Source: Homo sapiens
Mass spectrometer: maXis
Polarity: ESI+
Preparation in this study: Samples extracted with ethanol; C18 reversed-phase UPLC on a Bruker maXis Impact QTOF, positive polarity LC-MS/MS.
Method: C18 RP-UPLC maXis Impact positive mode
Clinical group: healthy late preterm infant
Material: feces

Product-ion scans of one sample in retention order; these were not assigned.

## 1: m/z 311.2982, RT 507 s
+++ (above 25% of base peak):
105.0358; 149.0615
++ (5-25%):
79.0557; 93.0722; 95.0884; 97.1022; 107.0873; 109.1010; 121.1015; 135.1190; 149.1330; 153.1298; 247.2427; 270.2791; 271.2713
+ (below 5%):
83.0898

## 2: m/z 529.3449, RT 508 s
+++ (above 25% of base peak):
177.0564; 223.0619; 251.0575
++ (5-25%):
151.0755; 169.0514; 179.0713; 195.0671; 205.0513; 207.0689; 224.0636; 233.0491; 241.0726; 252.0604; 269.0678; 279.1264; 297.1365; 307.1188; 313.2393; 325.1303; 393.2035; 527.3959
+ (below 5%):
149.0593; 178.0604; 197.0826

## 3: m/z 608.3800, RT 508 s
+++ (above 25% of base peak):
608.3779
++ (5-25%):
85.1030; 89.0628; 125.0016; 133.0880; 411.1437; 455.1698; 471.3344; 489.3470; 499.1919; 533.3712; 559.3919; 577.3970; 605.4161; 606.3997
+ (below 5%):
117.0915; 169.0275; 323.0915; 367.1189; 383.2843; 445.3230; 515.3576; 543.2209; 551.3047; 578.4131; 595.3383; 603.4195; 606.3459

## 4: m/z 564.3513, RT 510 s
+++ (above 25% of base peak):
207.1362; 564.3534
++ (5-25%):
89.0633; 101.0613; 124.9998; 165.0902; 207.1021; 249.1510; 251.1267; 267.1595; 323.0926; 325.2012; 367.1188; 401.2952; 411.1469; 427.3077; 445.3234; 455.1707; 489.3481; 499.1982; 515.3622; 533.3713; 561.3852; 561.4262; 562.3818
+ (below 5%):
133.0863; 151.0158; 169.0272

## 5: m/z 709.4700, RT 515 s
+++ (above 25% of base peak):
365.1399; 709.4711
++ (5-25%):
117.0923; 323.0900; 366.1419; 401.2903; 707.4211; 707.4965
+ (below 5%):
108.0867; 115.0787; 137.1092; 166.1279; 175.1364; 176.1351; 195.1254; 195.1477; 227.1259; 279.0641; 339.2571; 357.2657; 358.2672; 367.1320; 402.2948; 445.3187; 463.2460; 481.2581; 706.3897; 707.9281

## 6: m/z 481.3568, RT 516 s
+++ (above 25% of base peak):
481.3582
+ (below 5%):
95.0842; 121.1008; 478.3359; 479.3498

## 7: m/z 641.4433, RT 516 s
+++ (above 25% of base peak):
641.4436
++ (5-25%):
325.2011; 337.1072
+ (below 5%):
89.0624; 99.0873; 117.0934; 133.0865; 157.1243; 175.1348; 177.1126; 227.1293; 283.2684; 303.1430; 313.2008; 326.2086; 331.2130; 338.1093; 389.2498; 447.3011; 505.3396; 563.3832; 621.4190; 637.9163; 638.3762; 638.4078; 638.9328; 639.3996; 639.4533

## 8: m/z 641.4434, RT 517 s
+++ (above 25% of base peak):
641.4431
++ (5-25%):
303.1476; 325.2012; 337.1071
+ (below 5%):
85.1035; 117.0921; 124.9994; 133.0900; 157.1052; 175.1323; 186.1232; 233.1772; 283.2651; 305.1696; 326.2047; 338.1092; 389.2521; 415.2517; 429.2863; 447.3025; 503.3062; 505.3364; 563.3775; 621.4239; 637.9022; 638.4062; 639.3820; 639.4531

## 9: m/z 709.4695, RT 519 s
+++ (above 25% of base peak):
365.1402; 709.4716
++ (5-25%):
323.0886; 357.2648; 366.1425; 401.2916; 706.3945; 707.4092; 707.4965
+ (below 5%):
99.0817; 108.0863; 115.0788; 117.0920; 137.1095; 157.1223; 175.1346; 177.1166; 233.1755; 279.0647; 295.2247; 337.1067; 339.2550; 358.2717; 402.2997; 419.2186; 445.3167; 463.2484; 481.2580

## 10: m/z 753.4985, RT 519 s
+++ (above 25% of base peak):
753.4984
++ (5-25%):
401.2928; 751.5248
+ (below 5%):
85.1033; 151.1123; 183.2152; 199.1339; 239.1481; 279.0634; 295.2286; 313.2308; 323.0553; 323.0901; 324.0899; 339.2542; 357.2656; 367.1226; 402.2893; 403.3026; 419.2248; 421.3576; 445.3169; 446.3261; 463.2554; 481.2554; 665.4366; 733.5208; 750.5501

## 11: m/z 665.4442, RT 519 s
+++ (above 25% of base peak):
665.4440
++ (5-25%):
279.0657; 325.1989; 357.2663; 365.1394; 401.2895; 663.3980; 663.4753
+ (below 5%):
133.0869; 165.0938; 195.1255; 295.2281; 313.2393; 323.0919; 326.2075; 339.2551; 358.2677; 366.1463; 393.2087; 402.2907; 419.2201; 420.2164; 437.2336; 438.2328; 613.3480; 662.3734; 662.4249; 663.9008

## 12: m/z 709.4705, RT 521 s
+++ (above 25% of base peak):
365.1390; 709.4706
++ (5-25%):
108.0860; 323.0891; 357.2631; 401.2909; 707.4130; 707.4960
+ (below 5%):
115.0773; 117.0918; 137.1069; 175.1347; 233.1764; 279.0630; 295.2245; 313.2383; 339.2523; 358.2712; 366.1456; 393.2047; 402.2905; 419.2214; 437.2390; 445.3191; 505.3363; 621.4341; 706.3887; 706.5095

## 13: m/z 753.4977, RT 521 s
+++ (above 25% of base peak):
753.4963
++ (5-25%):
323.0894; 357.2644; 401.2915; 751.5299
+ (below 5%):
89.0588; 133.0871; 184.0748; 239.1508; 279.0649; 295.2294; 313.2381; 324.0901; 339.2539; 367.1148; 383.2778; 393.1997; 402.2940; 419.2236; 421.3550; 437.2376; 441.3239; 445.3149; 446.3268; 463.2477; 464.2520; 750.4983; 751.4321

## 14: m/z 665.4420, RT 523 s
+++ (above 25% of base peak):
665.4437
++ (5-25%):
313.2385; 325.2025; 357.2649; 365.1371; 401.2963; 662.4904; 663.4733
+ (below 5%):
71.0888; 133.0885; 146.9835; 177.1160; 191.1065; 199.1348; 235.0369; 279.0627; 295.2264; 311.3097; 323.0864; 326.1998; 358.2682; 375.1923; 393.2060; 419.2276; 437.2249; 445.3151; 663.3995; 663.9028

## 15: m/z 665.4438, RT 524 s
+++ (above 25% of base peak):
665.4435
++ (5-25%):
279.0611; 313.2390; 325.2011; 357.2644; 365.1375; 401.2922; 663.4716
+ (below 5%):
117.0935; 133.0869; 146.9832; 151.1062; 175.1368; 199.1321; 295.2288; 296.2325; 311.2989; 323.0897; 326.2106; 339.2576; 353.2800; 358.2665; 393.2096; 419.2219; 437.2287; 577.3862; 662.4076; 663.3989

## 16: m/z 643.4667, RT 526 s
+++ (above 25% of base peak):
640.4362; 640.9387; 641.4565
++ (5-25%):
85.1030; 125.0021; 125.0976; 133.0868; 175.1360; 187.0388; 231.0641; 283.2635; 325.2009; 326.2065; 337.1099; 338.1087; 371.2321; 487.3609; 503.2966; 529.3787; 640.3556; 641.8762; 641.9396
+ (below 5%):
95.0900; 149.0592

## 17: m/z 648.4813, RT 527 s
+++ (above 25% of base peak):
337.1080
++ (5-25%):
108.0877; 117.0925; 175.1353; 338.1097; 645.4927

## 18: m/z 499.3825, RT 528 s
+++ (above 25% of base peak):
499.3815
++ (5-25%):
497.3738
+ (below 5%):
261.1115; 381.2809; 382.2802; 496.3534

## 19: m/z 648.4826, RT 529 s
+++ (above 25% of base peak):
337.1080
++ (5-25%):
87.0450; 108.0881; 115.0767; 117.0926; 157.1263; 175.1351; 338.1121; 645.4965
+ (below 5%):
99.0814; 646.5020

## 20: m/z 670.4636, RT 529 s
+++ (above 25% of base peak):
670.4641
++ (5-25%):
667.5195
+ (below 5%):
99.0793; 117.0924; 133.0881; 157.1068; 175.1347; 186.1261; 233.1794; 278.9922; 313.1980; 325.2022; 365.1383; 366.1453; 389.2521; 407.2080; 408.2138; 447.2971; 505.3415; 563.3820; 617.3133; 621.4217; 632.1908; 667.4586; 667.9292; 668.4625; 668.5172; 668.6340

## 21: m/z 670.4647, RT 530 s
+++ (above 25% of base peak):
670.4645
++ (5-25%):
407.2097; 667.5205
+ (below 5%):
99.0815; 117.0928; 157.1060; 175.1342; 186.1259; 233.1771; 278.9917; 325.2003; 331.2117; 365.1422; 366.1406; 371.2426; 389.2541; 408.2149; 447.2969; 448.2951; 505.3443; 543.2370; 563.3804; 564.3929; 617.3143; 621.4233; 667.4559; 668.4482; 668.5265

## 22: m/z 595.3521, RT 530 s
+++ (above 25% of base peak):
593.3378; 595.3516
++ (5-25%):
537.2745; 539.2891; 540.2932
+ (below 5%):
125.0022; 135.1188; 139.1142; 199.1362; 367.1133; 421.3574; 443.3366; 459.2771; 465.2171; 466.2156; 481.2121; 483.2256; 493.2868; 519.2584; 538.2802; 592.3713; 592.4255; 593.4537

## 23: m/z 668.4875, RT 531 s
+++ (above 25% of base peak):
665.4455; 666.4487
++ (5-25%):
117.0915; 175.1349; 278.9922; 313.2400; 325.2003; 357.2644; 358.2672; 365.1400; 366.1438; 393.2035; 407.2090; 505.3400; 563.3886
+ (below 5%):
99.0838; 146.9819; 233.1803; 279.0626; 323.0859; 331.2155; 389.2519; 437.2328; 447.2989; 506.3425; 617.3177; 621.4280; 666.3611

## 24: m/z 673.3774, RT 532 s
+++ (above 25% of base peak):
670.4641; 670.9653; 671.4659; 673.3746
++ (5-25%):
407.2075
+ (below 5%):
408.2102; 617.3134; 669.9554

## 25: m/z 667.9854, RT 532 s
+++ (above 25% of base peak):
665.4434; 666.4489
++ (5-25%):
117.0912; 157.1038; 175.1342; 278.9918; 279.0617; 313.2378; 323.0871; 325.2000; 357.2650; 365.1381; 407.2067; 437.2311; 563.3801
+ (below 5%):
115.0739; 235.0358; 314.2431; 366.1422; 387.2366; 389.2523; 393.2125; 401.2914; 409.1275; 419.2207; 447.2954; 621.4249; 664.4672

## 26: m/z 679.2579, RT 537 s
+++ (above 25% of base peak):
337.1073; 365.1382; 366.1418
++ (5-25%):
338.1098
+ (below 5%):
117.0917; 175.1335

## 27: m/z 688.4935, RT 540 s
+++ (above 25% of base peak):
99.0827; 108.0883; 117.0922; 175.1346; 186.1252; 233.1768; 331.2120; 389.2524; 447.2968; 505.3386; 563.3807; 621.4290; 679.4697; 685.4903; 686.4574; 686.9567
++ (5-25%):
115.0761; 118.0976; 157.1052; 157.1233; 255.1583; 313.2012; 371.2475; 390.2545; 448.2997; 479.2680; 545.3667; 680.4725

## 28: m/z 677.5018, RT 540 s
+++ (above 25% of base peak):
337.1073; 365.1388
++ (5-25%):
87.0460; 108.0873; 117.0933; 157.1240; 175.1335; 233.1758; 338.1100; 366.1426
+ (below 5%):
99.0816; 115.0760; 137.1082

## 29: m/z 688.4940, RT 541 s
+++ (above 25% of base peak):
99.0823; 117.0916; 157.1048; 157.1224; 175.1349; 233.1752; 313.2016; 331.2136; 389.2514; 447.2959; 505.3364; 563.3799; 621.4234; 679.4672
++ (5-25%):
115.0764; 186.1246; 255.1576; 371.2426; 390.2555; 429.2801; 448.2974; 487.3313; 506.3361; 564.3859; 680.4721; 685.4891; 686.4568; 686.9544

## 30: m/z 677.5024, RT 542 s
+++ (above 25% of base peak):
337.1074; 365.1386
++ (5-25%):
87.0459; 99.0820; 108.0874; 115.0769; 117.0920; 137.1077; 157.1241; 175.1333; 233.1747; 338.1086; 366.1424
+ (below 5%):
674.4865; 675.4813
